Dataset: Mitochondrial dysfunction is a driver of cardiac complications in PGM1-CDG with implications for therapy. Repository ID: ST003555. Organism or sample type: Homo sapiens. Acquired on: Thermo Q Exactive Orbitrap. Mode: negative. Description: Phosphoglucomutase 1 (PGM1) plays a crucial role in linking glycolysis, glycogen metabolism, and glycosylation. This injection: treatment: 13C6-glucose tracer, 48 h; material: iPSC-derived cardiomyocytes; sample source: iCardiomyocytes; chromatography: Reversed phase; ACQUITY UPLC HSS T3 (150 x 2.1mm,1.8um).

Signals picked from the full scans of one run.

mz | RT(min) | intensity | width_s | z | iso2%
100.934 | 24.44 | 8.8e6 | 3 | - | -
126.129 | 24.44 | 2.1e6 | 9 | - | -
258.171 | 24.44 | 1.7e6 | 13 | - | -
226.156 | 24.44 | 1.4e6 | 10 | 1 | -
286.165 | 24.44 | 1.3e6 | 63 | - | -
294.132 | 24.44 | 1.1e6 | 33 | - | -
538.350 | 24.44 | 4.4e5 | 6 | - | -
258.134 | 24.45 | 4.8e6 | 13 | - | -
101.024 | 24.45 | 4.5e6 | 134 | - | -
386.254 | 24.45 | 6.6e5 | 37 | - | -
336.142 | 24.45 | 5.7e5 | 21 | - | -
141.017 | 24.46 | 1.1e7 | 4 | - | -
210.145 | 24.46 | 3.2e6 | 11 | - | -
437.222 | 24.46 | 1.4e6 | 6 | - | -
246.126 | 24.46 | 8.0e5 | 16 | - | -
117.925 | 24.46 | 4.6e5 | 57 | - | -
240.160 | 24.47 | 9.2e6 | 2 | - | -
226.158 | 24.47 | 6.5e5 | 9 | - | -
308.147 | 24.48 | 1.5e7 | 23 | - | -
211.147 | 24.48 | 1.4e6 | 18 | - | -
226.608 | 24.48 | 5.4e5 | 7 | - | -
225.684 | 24.48 | 4.7e5 | 4 | - | -
100.934 | 24.49 | 8.5e6 | 53 | - | -
227.154 | 24.49 | 5.6e5 | 5 | - | -
421.307 | 24.50 | 5.7e5 | 14 | - | -
301.176 | 24.51 | 5.7e5 | 17 | - | -
99.009 | 24.51 | 4.9e5 | 14 | - | -
351.264 | 24.51 | 4.9e5 | 14 | - | -
210.158 | 24.52 | 9.2e5 | 6 | - | -
124.040 | 24.52 | 7.5e5 | 11 | - | -
226.151 | 24.53 | 3.3e6 | 9 | - | -
124.040 | 24.53 | 7.9e5 | 14 | - | -
210.155 | 24.54 | 2.9e6 | 10 | - | -
252.124 | 24.54 | 5.2e5 | 14 | - | -
226.154 | 24.55 | 1.4e6 | 25 | - | -
292.152 | 24.55 | 1.1e6 | 15 | - | -
243.123 | 24.55 | 4.8e5 | 12 | - | -
116.929 | 24.56 | 1.1e7 | 36 | - | -
212.157 | 24.56 | 3.4e6 | 17 | - | -
210.145 | 24.56 | 2.8e6 | 14 | - | -
